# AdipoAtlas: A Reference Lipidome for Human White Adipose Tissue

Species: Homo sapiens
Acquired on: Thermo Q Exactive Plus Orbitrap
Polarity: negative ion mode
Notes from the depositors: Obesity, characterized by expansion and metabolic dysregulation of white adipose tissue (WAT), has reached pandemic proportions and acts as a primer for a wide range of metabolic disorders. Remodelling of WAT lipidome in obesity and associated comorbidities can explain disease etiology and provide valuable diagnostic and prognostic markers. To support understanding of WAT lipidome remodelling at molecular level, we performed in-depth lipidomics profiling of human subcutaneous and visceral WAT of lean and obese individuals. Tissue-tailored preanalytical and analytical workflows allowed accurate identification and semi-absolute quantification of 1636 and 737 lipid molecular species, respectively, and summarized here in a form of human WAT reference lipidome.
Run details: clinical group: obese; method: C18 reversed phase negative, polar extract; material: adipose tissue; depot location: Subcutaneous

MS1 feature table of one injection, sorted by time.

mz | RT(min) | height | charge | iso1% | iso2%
750.529 | 16.41 | 7.8e5 | 1 | 46 | 12
818.516 | 16.41 | 1.0e5 | 1 | 47 | -
164.927 | 16.41 | 3.7e4 | - | - | -
886.503 | 16.41 | 3.5e4 | 1 | 48 | -
134.865 | 16.42 | 6.9e5 | - | - | -
263.877 | 16.42 | 3.5e4 | - | - | -
132.868 | 16.46 | 1.2e6 | - | - | -
845.535 | 16.46 | 1.4e5 | - | - | -
784.549 | 16.46 | 7.9e4 | - | - | -
841.568 | 16.46 | 7.5e4 | 1 | 44 | 13
788.484 | 16.46 | 4.1e4 | 1 | 48 | -
720.497 | 16.50 | 3.3e5 | 1 | 51 | -
846.538 | 16.50 | 3.9e4 | - | - | -
773.581 | 16.50 | 6.1e5 | 1 | 47 | 12
844.532 | 16.50 | 2.8e5 | - | - | -
746.513 | 16.50 | 9.6e4 | - | - | -
912.519 | 16.50 | 9.0e4 | - | - | -
913.523 | 16.53 | 4.0e4 | 1 | 42 | -
132.868 | 16.54 | 1.0e6 | - | - | -
556.494 | 16.55 | 7.1e4 | 1 | 37 | -
953.536 | 16.56 | 7.7e4 | 1 | 50 | -
836.581 | 16.56 | 4.1e4 | - | - | -
785.553 | 16.56 | 3.6e4 | - | - | -
132.868 | 16.57 | 1.2e6 | - | - | -
852.576 | 16.57 | 1.1e6 | 1 | 54 | 15
134.865 | 16.57 | 6.7e5 | - | - | -
894.547 | 16.57 | 5.3e5 | 1 | 49 | -
744.563 | 16.57 | 2.2e5 | 1 | 49 | 12
962.535 | 16.57 | 1.6e5 | 1 | 46 | -
810.566 | 16.57 | 8.5e4 | 1 | 56 | 12
740.524 | 16.57 | 7.2e4 | - | - | -
816.531 | 16.57 | 6.4e4 | - | - | -
956.518 | 16.57 | 3.9e4 | 1 | 54 | -
226.966 | 16.59 | 9.6e4 | - | - | -
766.539 | 16.59 | 4.4e4 | 1 | 64 | 17
920.563 | 16.60 | 9.9e4 | - | - | -
100.905 | 16.61 | 1.3e5 | - | - | -
1030.522 | 16.62 | 4.0e4 | - | - | -
206.972 | 16.64 | 2.2e5 | - | - | -
590.492 | 16.65 | 4.4e5 | 1 | 38 | 28
794.534 | 16.65 | 3.3e5 | 1 | 44 | 13
668.508 | 16.65 | 2.1e5 | - | - | -
617.510 | 16.65 | 1.1e5 | 1 | 41 | -
226.966 | 16.65 | 9.2e4 | - | - | -
461.363 | 16.65 | 8.8e4 | 1 | 40 | -
821.553 | 16.65 | 6.2e4 | - | - | -
580.511 | 16.65 | 6.1e4 | - | - | -
921.566 | 16.65 | 5.5e4 | - | - | -
688.492 | 16.65 | 5.0e4 | 1 | 43 | -
160.976 | 16.65 | 4.3e4 | - | - | -
676.492 | 16.65 | 3.7e4 | - | - | -
748.521 | 16.66 | 8.1e4 | 1 | 22 | -
761.581 | 16.66 | 8.1e4 | 1 | 44 | -
893.587 | 16.66 | 3.7e4 | 1 | 65 | -
206.972 | 16.69 | 2.1e5 | - | - | -
115.920 | 16.69 | 9.0e4 | - | - | -
134.866 | 16.69 | 4.7e5 | - | - | -
178.978 | 16.70 | 1.8e5 | - | - | -
747.518 | 16.73 | 1.9e5 | - | - | -
644.547 | 16.73 | 8.3e4 | 1 | 42 | -
669.511 | 16.73 | 8.2e4 | - | - | -
878.591 | 16.73 | 4.9e4 | 1 | 53 | 24
239.059 | 16.73 | 4.4e4 | - | - | -
313.078 | 16.73 | 4.0e4 | - | - | -
165.041 | 16.73 | 3.8e4 | - | - | -
738.508 | 16.74 | 3.4e5 | - | - | -
554.513 | 16.74 | 3.3e5 | 1 | 36 | 9
820.550 | 16.74 | 9.9e4 | - | - | -
569.498 | 16.75 | 1.6e5 | - | - | -
742.537 | 16.75 | 6.5e4 | - | - | -
568.494 | 16.79 | 4.5e5 | - | - | -
178.978 | 16.79 | 2.1e5 | - | - | -
739.511 | 16.79 | 1.5e5 | - | - | -
831.585 | 16.79 | 6.1e4 | - | - | -
854.522 | 16.79 | 3.8e4 | - | - | -
819.550 | 16.79 | 3.7e4 | - | - | -
139.007 | 16.80 | 1.7e5 | - | - | -
100.905 | 16.80 | 1.2e5 | - | - | -
870.547 | 16.81 | 9.0e5 | 1 | 48 | 14
834.565 | 16.81 | 2.3e5 | 1 | 48 | -
764.523 | 16.81 | 2.0e5 | - | - | -
932.518 | 16.81 | 7.2e4 | 1 | 51 | -
570.501 | 16.81 | 3.7e4 | - | - | -
792.531 | 16.82 | 1.0e5 | - | - | -
743.541 | 16.82 | 3.6e4 | 1 | 19 | -
206.972 | 16.85 | 2.5e5 | - | - | -
793.535 | 16.85 | 5.3e4 | - | - | -
749.581 | 16.86 | 6.0e5 | 1 | 42 | 12
226.966 | 16.86 | 8.3e4 | - | - | -
860.581 | 16.86 | 3.6e4 | 1 | 64 | -
938.535 | 16.88 | 2.6e5 | 1 | 54 | 15
139.007 | 16.88 | 1.8e5 | - | - | -
896.563 | 16.88 | 1.7e5 | 1 | 45 | 16
1000.505 | 16.88 | 5.2e4 | 1 | 42 | -
178.978 | 16.88 | 2.8e5 | - | - | -
817.569 | 16.88 | 6.2e4 | 1 | 40 | -
860.518 | 16.88 | 5.0e4 | 1 | 52 | -
770.533 | 16.89 | 4.4e4 | 1 | 53 | -
158.978 | 16.90 | 3.5e5 | - | - | -
108.935 | 16.92 | 1.3e5 | - | - | -
1007.525 | 16.92 | 3.6e4 | - | - | -
134.865 | 16.93 | 5.7e5 | - | - | -
226.966 | 16.94 | 1.5e5 | - | - | -
594.510 | 16.94 | 3.7e4 | - | - | -
102.957 | 16.95 | 5.9e4 | - | - | -
294.953 | 16.96 | 6.5e4 | - | - | -
158.978 | 16.97 | 4.1e5 | - | - | -
248.960 | 16.97 | 3.5e5 | 1 | 5 | -
226.966 | 16.97 | 1.6e5 | 1 | 17 | 7
378.918 | 16.97 | 1.0e5 | 1 | 8 | -
1006.522 | 16.97 | 8.0e4 | - | - | -
598.505 | 16.97 | 4.9e4 | 1 | 39 | -
446.906 | 16.97 | 4.3e4 | - | - | -
256.955 | 16.97 | 4.3e4 | - | - | -
134.865 | 16.98 | 6.2e5 | - | - | -
740.523 | 16.98 | 1.4e5 | 1 | 47 | 20
310.931 | 16.98 | 1.3e5 | 1 | 6 | -
384.935 | 16.98 | 7.1e4 | - | - | -
160.976 | 16.98 | 6.9e4 | - | - | -
452.922 | 16.98 | 3.6e4 | - | - | -
316.948 | 16.99 | 2.0e5 | 1 | 7 | -
758.533 | 16.99 | 5.2e4 | 1 | 45 | -
964.550 | 16.99 | 4.8e4 | - | - | -
362.941 | 16.99 | 4.6e4 | - | - | -
186.929 | 16.99 | 4.0e4 | - | - | -
714.508 | 17.00 | 2.6e5 | 1 | 39 | -
132.868 | 17.01 | 1.1e6 | - | - | -
746.513 | 17.01 | 4.0e5 | 1 | 47 | -
814.500 | 17.01 | 5.0e4 | 1 | 41 | -
762.584 | 17.04 | 9.1e4 | - | - | -
748.518 | 17.04 | 4.4e4 | - | - | -
772.528 | 17.06 | 9.2e4 | - | - | -
773.532 | 17.06 | 8.2e4 | 1 | 42 | 12
735.537 | 17.06 | 7.5e4 | - | - | -
627.464 | 17.06 | 6.0e4 | 1 | 41 | -
761.581 | 17.07 | 1.9e5 | - | - | -
808.549 | 17.07 | 1.1e5 | 1 | 47 | -
734.534 | 17.09 | 1.8e5 | - | - | -
865.591 | 17.13 | 4.7e5 | 1 | 51 | 15
933.579 | 17.13 | 1.3e5 | 1 | 52 | 17
796.598 | 17.14 | 3.4e5 | - | - | -
764.544 | 17.14 | 2.2e5 | 1 | 47 | -
855.595 | 17.14 | 7.5e4 | - | - | -
566.515 | 17.17 | 3.6e5 | 1 | 39 | 8
791.563 | 17.17 | 1.3e5 | 1 | 19 | -
813.574 | 17.17 | 1.0e5 | - | - | -
800.536 | 17.17 | 5.4e4 | - | - | -
927.562 | 17.17 | 3.9e4 | - | - | -
206.972 | 17.18 | 2.3e5 | - | - | -
121.029 | 17.18 | 1.0e5 | - | - | -
836.580 | 17.23 | 8.5e5 | 1 | 49 | -
878.552 | 17.23 | 4.1e5 | 1 | 47 | -
790.560 | 17.23 | 2.5e5 | - | - | -
946.539 | 17.23 | 1.2e5 | 1 | 56 | -
904.568 | 17.23 | 9.1e4 | 1 | 52 | -
1001.566 | 17.23 | 4.0e4 | - | - | -
788.544 | 17.23 | 3.5e4 | 1 | 43 | -
760.549 | 17.24 | 2.8e5 | 1 | 49 | -
592.531 | 17.24 | 1.1e5 | 1 | 40 | 8
226.966 | 17.24 | 1.1e5 | - | - | -
1014.527 | 17.24 | 3.6e4 | 1 | 67 | 20
206.972 | 17.25 | 2.3e5 | - | - | -
134.865 | 17.27 | 5.9e5 | - | - | -
226.966 | 17.28 | 1.2e5 | - | - | -
784.550 | 17.28 | 5.5e4 | 1 | 55 | -
862.597 | 17.28 | 3.7e4 | - | - | -
709.551 | 17.30 | 1.1e5 | 1 | 38 | 9
840.576 | 17.30 | 6.7e4 | 1 | 51 | -
653.480 | 17.31 | 5.1e4 | 1 | 50 | -
226.966 | 17.33 | 1.1e5 | - | - | -
134.865 | 17.38 | 6.8e5 | - | - | -
115.921 | 17.39 | 1.6e5 | - | - | -
790.500 | 17.40 | 6.3e5 | 1 | 41 | 11
839.600 | 17.40 | 3.2e5 | - | - | -
816.516 | 17.40 | 2.1e5 | 1 | 47 | -
858.487 | 17.40 | 1.8e5 | 1 | 51 | 13
672.497 | 17.40 | 1.1e5 | 1 | 47 | 9
838.560 | 17.40 | 8.1e4 | 1 | 53 | -
906.584 | 17.40 | 6.8e4 | - | - | -
690.508 | 17.40 | 6.1e4 | 1 | 38 | 17
926.475 | 17.40 | 5.3e4 | - | - | -
852.470 | 17.40 | 4.9e4 | 1 | 43 | -
736.550 | 17.40 | 4.7e4 | - | - | -
780.472 | 17.40 | 3.8e4 | 1 | 39 | 34
838.597 | 17.44 | 5.6e5 | - | - | -
775.548 | 17.44 | 6.7e4 | - | - | -
884.503 | 17.44 | 4.9e4 | 1 | 54 | -
614.536 | 17.44 | 3.6e4 | - | - | -
814.587 | 17.45 | 1.5e5 | 1 | 21 | -
840.603 | 17.45 | 8.9e4 | 1 | 24 | -
762.566 | 17.45 | 8.0e4 | 1 | 44 | -
160.976 | 17.45 | 5.5e4 | - | - | -
907.586 | 17.45 | 3.9e4 | 1 | 29 | -
927.478 | 17.45 | 3.5e4 | - | - | -
134.865 | 17.46 | 7.1e5 | - | - | -
788.571 | 17.47 | 3.0e5 | - | - | -
774.544 | 17.47 | 8.1e4 | - | - | -
572.481 | 17.51 | 5.9e5 | 1 | 37 | -
139.007 | 17.51 | 2.3e5 | - | - | -
855.556 | 17.51 | 1.7e5 | - | - | -
650.497 | 17.51 | 1.3e5 | 1 | 35 | 9
575.482 | 17.51 | 6.1e4 | - | - | -
789.573 | 17.51 | 5.8e4 | - | - | -
626.536 | 17.51 | 5.2e4 | - | - | -
812.581 | 17.52 | 1.1e6 | 1 | 48 | -
880.569 | 17.52 | 1.5e5 | - | - | -
599.500 | 17.52 | 1.5e5 | 1 | 39 | -
226.966 | 17.52 | 1.4e5 | - | - | -
536.503 | 17.52 | 7.5e4 | 1 | 42 | -
923.543 | 17.52 | 6.6e4 | - | - | -
814.560 | 17.52 | 4.3e4 | - | - | -
206.972 | 17.54 | 2.1e5 | - | - | -
854.553 | 17.55 | 3.4e5 | - | - | -
178.978 | 17.55 | 2.0e5 | - | - | -
574.478 | 17.55 | 1.8e5 | - | - | -
816.576 | 17.55 | 1.5e5 | 1 | 57 | -
121.029 | 17.55 | 9.8e4 | - | - | -
608.507 | 17.55 | 9.2e4 | 1 | 39 | -
881.572 | 17.55 | 6.7e4 | - | - | -
158.978 | 17.56 | 4.2e5 | - | - | -
226.966 | 17.56 | 1.7e5 | 1 | 13 | -
854.591 | 17.56 | 1.5e5 | 1 | 53 | 17
922.540 | 17.56 | 1.2e5 | - | - | -
948.555 | 17.56 | 6.8e4 | - | - | -
129.976 | 17.56 | 5.8e4 | - | - | -
990.527 | 17.56 | 4.4e4 | 1 | 57 | -
100.905 | 17.58 | 1.3e5 | - | - | -
186.929 | 17.58 | 5.8e4 | - | - | -
378.918 | 17.59 | 1.7e5 | 1 | 8 | -
238.932 | 17.59 | 5.7e4 | - | - | -
134.865 | 17.60 | 7.2e5 | - | - | -
384.935 | 17.60 | 1.3e5 | - | - | -
316.948 | 17.61 | 3.0e5 | 1 | 7 | -
102.957 | 17.61 | 9.1e4 | - | - | -
446.906 | 17.61 | 7.9e4 | - | - | -
514.893 | 17.61 | 5.0e4 | - | - | -
294.953 | 17.62 | 7.4e4 | - | - | -
254.917 | 17.62 | 5.7e4 | - | - | -
180.973 | 17.64 | 2.1e5 | - | - | -
452.923 | 17.64 | 7.4e4 | - | - | -
164.927 | 17.64 | 6.2e4 | - | - | -
263.877 | 17.64 | 3.9e4 | - | - | -
248.960 | 17.65 | 4.6e5 | 1 | 5 | -
242.943 | 17.65 | 3.9e5 | - | - | -
310.931 | 17.65 | 2.0e5 | 1 | 8 | -
160.976 | 17.65 | 6.1e4 | - | - | -
825.584 | 17.65 | 5.2e4 | 1 | 33 | -
743.542 | 17.65 | 3.9e4 | - | - | -
766.500 | 17.65 | 1.0e5 | 1 | 54 | -
834.488 | 17.65 | 4.4e4 | 1 | 49 | -
520.910 | 17.65 | 4.0e4 | - | - | -
566.514 | 17.66 | 1.2e6 | 1 | 40 | 7
602.492 | 17.66 | 1.1e6 | 1 | 39 | 28
698.513 | 17.66 | 8.7e5 | 1 | 44 | 10
134.865 | 17.66 | 7.3e5 | - | - | -
814.598 | 17.66 | 3.2e5 | - | - | -
680.508 | 17.66 | 3.1e5 | 1 | 42 | 8
792.555 | 17.66 | 2.5e5 | - | - | -
629.511 | 17.66 | 2.4e5 | 1 | 38 | 8
724.529 | 17.66 | 2.4e5 | 1 | 46 | 13
638.517 | 17.66 | 8.2e4 | 1 | 41 | -
656.547 | 17.66 | 8.0e4 | 1 | 46 | -
362.941 | 17.66 | 7.6e4 | - | - | -
726.498 | 17.66 | 6.1e4 | 1 | 46 | -
304.914 | 17.66 | 4.9e4 | - | - | -
306.919 | 17.66 | 4.8e4 | - | - | -
792.517 | 17.66 | 4.1e4 | 1 | 43 | -
946.579 | 17.66 | 3.8e4 | 1 | 49 | -
608.526 | 17.67 | 5.3e5 | 1 | 40 | 7
878.591 | 17.67 | 2.7e5 | 1 | 42 | 13
824.581 | 17.67 | 9.1e4 | - | - | -
239.059 | 17.67 | 7.2e4 | - | - | -
882.584 | 17.67 | 5.1e4 | 1 | 64 | -
598.497 | 17.67 | 4.5e4 | - | - | -
788.581 | 17.71 | 6.2e5 | 1 | 49 | 14
815.600 | 17.71 | 1.9e5 | 1 | 22 | -
793.558 | 17.71 | 1.4e5 | - | - | -
121.029 | 17.71 | 1.0e5 | - | - | -
856.568 | 17.71 | 7.6e4 | 1 | 48 | -
911.571 | 17.71 | 5.7e4 | 1 | 36 | -
612.547 | 17.71 | 4.9e4 | - | - | -
766.538 | 17.71 | 4.5e4 | - | - | -
612.500 | 17.71 | 3.5e4 | - | - | -
139.007 | 17.73 | 1.6e5 | - | - | -
843.584 | 17.73 | 1.6e5 | - | - | -
178.978 | 17.76 | 1.7e5 | - | - | -
844.587 | 17.76 | 6.4e4 | 1 | 31 | -
827.628 | 17.78 | 4.1e4 | - | - | -
736.528 | 17.78 | 1.6e5 | 1 | 44 | 12
748.549 | 17.78 | 5.0e4 | - | - | -
914.534 | 17.78 | 4.8e4 | - | - | -
941.553 | 17.79 | 8.1e4 | - | - | -
781.569 | 17.80 | 7.3e4 | - | - | -
790.539 | 17.80 | 6.0e4 | - | - | -
134.865 | 17.85 | 4.3e5 | - | - | -
794.547 | 17.86 | 9.6e4 | 1 | 51 | -
744.552 | 17.86 | 8.4e4 | - | - | -
581.526 | 17.86 | 6.3e4 | 1 | 41 | -
800.581 | 17.86 | 5.7e4 | 1 | 39 | -
715.573 | 17.86 | 4.9e4 | - | - | -
872.563 | 17.87 | 8.1e5 | 1 | 51 | 13
846.547 | 17.87 | 2.1e5 | 1 | 52 | -
108.935 | 17.88 | 1.0e5 | - | - | -
934.533 | 17.88 | 7.1e4 | 1 | 51 | -
112.985 | 17.89 | 1.2e6 | - | - | -
823.569 | 17.89 | 8.1e4 | - | - | -
772.549 | 17.89 | 7.4e4 | 1 | 44 | -
596.526 | 17.89 | 4.5e4 | 1 | 39 | -
745.557 | 17.89 | 3.8e4 | 1 | 41 | -
856.538 | 17.89 | 3.6e4 | - | - | -
100.905 | 17.90 | 1.2e5 | - | - | -
822.565 | 17.91 | 1.7e5 | - | - | -
801.612 | 17.97 | 3.7e5 | 1 | 52 | 14
584.526 | 17.97 | 3.1e5 | 1 | 40 | 9
724.528 | 17.97 | 2.7e5 | 1 | 39 | -
940.550 | 17.97 | 1.5e5 | - | - | -
923.582 | 17.97 | 1.1e5 | - | - | -
775.549 | 17.97 | 8.7e4 | - | - | -
226.966 | 17.97 | 6.3e4 | - | - | -
869.599 | 17.98 | 3.6e4 | 1 | 56 | -
922.579 | 18.02 | 2.2e5 | - | - | -
776.553 | 18.02 | 4.0e4 | - | - | -
132.868 | 18.05 | 9.8e5 | - | - | -
716.523 | 18.05 | 4.9e5 | 1 | 46 | 10
742.539 | 18.05 | 2.8e5 | 1 | 41 | -
880.607 | 18.05 | 1.0e5 | - | - | -
784.511 | 18.05 | 5.1e4 | 1 | 48 | -
840.612 | 18.05 | 4.0e4 | - | - | -
924.585 | 18.05 | 4.0e4 | - | - | -
1008.537 | 18.06 | 4.3e4 | 1 | 51 | 26
134.865 | 18.10 | 5.6e5 | - | - | -
736.528 | 18.10 | 1.7e5 | 1 | 44 | 11
226.966 | 18.10 | 1.2e5 | - | - | -
814.597 | 18.10 | 8.3e4 | - | - | -
990.566 | 18.10 | 6.2e4 | - | - | -
881.610 | 18.10 | 5.6e4 | - | - | -
857.610 | 18.10 | 4.9e4 | 1 | 32 | -
853.644 | 18.10 | 4.7e4 | - | - | -
767.542 | 18.13 | 5.8e5 | - | - | -
902.514 | 18.13 | 4.4e4 | - | - | -
629.555 | 18.13 | 3.8e4 | - | - | -
768.544 | 18.16 | 1.5e5 | 1 | 16 | -
834.526 | 18.16 | 1.4e5 | 1 | 47 | -
628.552 | 18.16 | 9.2e4 | - | - | -
160.976 | 18.17 | 6.2e4 | - | - | -
139.007 | 18.19 | 2.2e5 | - | - | -
226.966 | 18.24 | 1.4e5 | - | - | -
960.549 | 18.25 | 4.6e4 | - | - | -
134.865 | 18.26 | 5.7e5 | - | - | -
178.978 | 18.26 | 2.3e5 | - | - | -
596.526 | 18.26 | 7.3e4 | 1 | 44 | -
792.576 | 18.27 | 9.2e4 | 1 | 46 | 10
132.868 | 18.28 | 1.2e6 | - | - | -
898.579 | 18.29 | 6.5e5 | 1 | 50 | 16
967.569 | 18.29 | 1.3e5 | 1 | 27 | -
833.601 | 18.29 | 1.2e5 | 1 | 19 | -
1034.553 | 18.29 | 9.8e4 | - | - | -
820.563 | 18.29 | 7.6e4 | 1 | 51 | -
776.560 | 18.29 | 4.2e4 | - | - | -
966.566 | 18.31 | 2.3e5 | - | - | -
750.544 | 18.32 | 4.1e5 | 1 | 48 | -
160.976 | 18.32 | 8.2e4 | - | - | -
888.550 | 18.32 | 4.3e4 | - | - | -
134.865 | 18.35 | 9.7e5 | - | - | -
752.550 | 18.35 | 5.1e4 | 1 | 26 | -
1035.557 | 18.35 | 4.6e4 | 1 | 38 | -
742.539 | 18.35 | 6.3e5 | 1 | 45 | 12
775.548 | 18.35 | 1.3e5 | - | - | -
810.527 | 18.35 | 1.1e5 | 1 | 39 | 14
629.480 | 18.35 | 1.1e5 | - | - | -
777.613 | 18.35 | 9.2e4 | 1 | 47 | 11
818.532 | 18.35 | 5.5e4 | - | - | -
878.514 | 18.35 | 3.8e4 | 1 | 46 | -
1102.540 | 18.36 | 3.8e4 | - | - | -
774.544 | 18.39 | 2.5e5 | - | - | -
630.484 | 18.39 | 4.2e4 | - | - | -
842.531 | 18.39 | 4.1e4 | 1 | 52 | -
655.496 | 18.41 | 2.9e5 | 1 | 38 | 9
568.531 | 18.41 | 1.7e5 | 1 | 41 | 9
172.958 | 18.41 | 6.6e4 | - | - | -
622.541 | 18.41 | 3.7e4 | - | - | -
654.500 | 18.42 | 8.5e4 | - | - | -
226.966 | 18.45 | 3.2e5 | - | - | -
160.976 | 18.45 | 1.0e5 | - | - | -
158.978 | 18.47 | 6.3e5 | - | - | -
620.562 | 18.47 | 5.6e4 | - | - | -
239.060 | 18.48 | 8.0e4 | - | - | -
313.078 | 18.48 | 4.9e4 | - | - | -
584.518 | 18.48 | 7.0e4 | 1 | 43 | 32
134.865 | 18.50 | 1.1e6 | - | - | -
594.547 | 18.52 | 6.8e5 | 1 | 40 | 8
924.594 | 18.53 | 6.4e4 | - | - | -
790.616 | 18.54 | 4.7e4 | 1 | 32 | -
788.581 | 18.59 | 1.1e6 | 1 | 48 | 12
838.596 | 18.59 | 4.6e5 | 1 | 55 | 14
856.607 | 18.59 | 4.1e5 | 1 | 53 | 14
856.569 | 18.59 | 1.7e5 | 1 | 48 | -
818.592 | 18.59 | 1.4e5 | 1 | 49 | 11
830.553 | 18.59 | 1.4e5 | 1 | 43 | -
789.611 | 18.59 | 9.2e4 | - | - | -
